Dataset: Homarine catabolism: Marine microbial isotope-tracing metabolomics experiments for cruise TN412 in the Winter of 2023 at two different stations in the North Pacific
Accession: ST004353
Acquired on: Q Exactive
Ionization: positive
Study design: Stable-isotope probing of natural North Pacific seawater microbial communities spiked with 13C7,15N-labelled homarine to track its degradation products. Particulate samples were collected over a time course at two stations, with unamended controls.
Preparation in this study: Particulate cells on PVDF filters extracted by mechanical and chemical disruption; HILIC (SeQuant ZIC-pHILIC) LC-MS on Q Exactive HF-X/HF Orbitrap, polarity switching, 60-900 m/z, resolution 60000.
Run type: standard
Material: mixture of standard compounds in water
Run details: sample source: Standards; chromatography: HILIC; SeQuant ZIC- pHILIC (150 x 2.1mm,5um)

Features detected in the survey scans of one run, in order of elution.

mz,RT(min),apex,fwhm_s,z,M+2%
136.062,2.36,2.6e5,20,-,-
279.159,2.36,3.0e4,6,-,-
269.987,2.37,9.2e4,9,-,-
194.118,2.37,8.5e4,28,-,-
320.079,2.37,3.8e4,14,-,-
593.135,2.37,3.5e4,15,-,-
112.421,2.37,3.2e4,6,-,-
142.123,2.37,2.8e4,23,-,-
164.067,2.37,2.8e4,7,-,-
592.829,2.37,2.7e4,12,-,-
225.207,2.39,1.4e5,45,-,-
271.985,2.39,1.0e5,6,-,-
106.087,2.39,7.0e4,30,-,-
342.107,2.39,3.7e4,16,-,-
160.097,2.39,2.9e4,11,-,-
294.191,2.39,2.7e4,13,-,-
102.055,2.40,6.3e4,36,-,-
152.047,2.40,3.7e4,56,-,-
508.848,2.40,3.2e4,10,-,-
188.027,2.40,3.2e4,14,-,-
223.046,2.45,1.8e5,13,-,-
800.813,2.45,3.3e4,11,-,-
177.040,2.46,6.6e4,13,-,-
329.280,2.46,3.9e4,28,-,-
654.830,2.46,3.2e4,25,-,-
268.104,2.48,7.7e4,15,-,-
205.035,2.48,5.2e4,11,-,-
297.042,2.48,2.9e4,19,-,-
116.017,2.48,2.9e4,5,-,-
241.003,2.48,2.9e4,10,-,-
93.045,2.48,2.8e4,6,-,-
144.928,2.50,3.7e4,56,-,-
300.971,2.50,3.3e4,16,-,-
112.087,2.53,1.4e5,12,-,-
318.900,2.54,3.0e5,25,-,-
220.119,2.54,2.9e5,4,-,-
190.108,2.54,2.9e5,19,-,-
86.061,2.54,2.8e5,8,-,-
207.124,2.54,2.7e5,5,-,-
109.076,2.54,2.5e5,4,-,-
